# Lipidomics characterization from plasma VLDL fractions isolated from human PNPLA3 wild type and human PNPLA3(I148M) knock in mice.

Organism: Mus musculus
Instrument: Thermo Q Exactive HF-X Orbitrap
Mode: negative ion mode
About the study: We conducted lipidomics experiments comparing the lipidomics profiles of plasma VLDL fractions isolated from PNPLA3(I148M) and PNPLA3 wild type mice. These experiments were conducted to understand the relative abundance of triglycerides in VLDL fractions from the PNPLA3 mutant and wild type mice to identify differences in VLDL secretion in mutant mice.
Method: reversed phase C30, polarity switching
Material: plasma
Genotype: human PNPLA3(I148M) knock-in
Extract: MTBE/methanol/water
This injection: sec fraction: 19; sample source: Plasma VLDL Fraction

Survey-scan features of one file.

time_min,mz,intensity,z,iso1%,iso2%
1.13,216.8793,4.6e4,-,-,-
1.13,494.8532,4.2e4,-,-,-
1.15,239.0926,2.2e5,-,-,-
1.15,363.9127,1.4e5,-,-,-
1.15,224.9151,9.8e4,-,-,-
1.15,540.8552,9.6e4,-,-,-
1.15,465.9606,6.4e4,-,-,-
1.15,371.9440,6.3e4,-,-,-
1.15,514.9216,5.7e4,-,-,-
1.15,460.8926,4.8e4,-,-,-
1.16,369.9473,8.5e4,-,-,-
1.16,517.2026,7.3e4,-,-,-
1.16,546.8428,5.8e4,-,-,-
1.16,269.1402,5.4e4,-,-,-
1.16,229.1441,4.3e4,-,-,-
1.16,401.9313,4.3e4,-,-,-
1.18,248.9451,1.5e5,-,-,-
1.18,411.1610,1.4e5,1,34,-
1.18,285.8534,1.3e5,-,-,-
1.18,228.1604,7.9e4,-,-,-
1.18,544.8463,7.4e4,-,-,-
1.18,248.9370,6.7e4,-,-,-
1.18,237.0757,5.3e4,-,-,-
1.18,333.1138,4.9e4,-,-,-
1.18,568.8933,4.9e4,-,-,-
1.18,258.1353,4.2e4,-,-,-
1.20,283.8561,1.9e5,-,-,-
1.20,249.1184,6.8e4,-,-,-
1.20,221.0819,6.6e4,-,-,-
1.20,299.0267,6.1e4,-,-,-
1.21,373.8980,5.1e4,-,-,-
1.21,253.0826,4.8e4,-,-,-
1.22,261.1349,6.2e4,-,-,-
1.22,227.0281,6.2e4,-,-,-
1.22,383.1101,4.7e4,-,-,-
1.22,200.9191,4.6e4,-,-,-
1.24,253.1447,1.1e5,-,-,-
1.24,248.8504,7.4e4,-,-,-
1.24,246.8528,7.1e4,-,-,-
1.24,480.9601,4.5e4,-,-,-
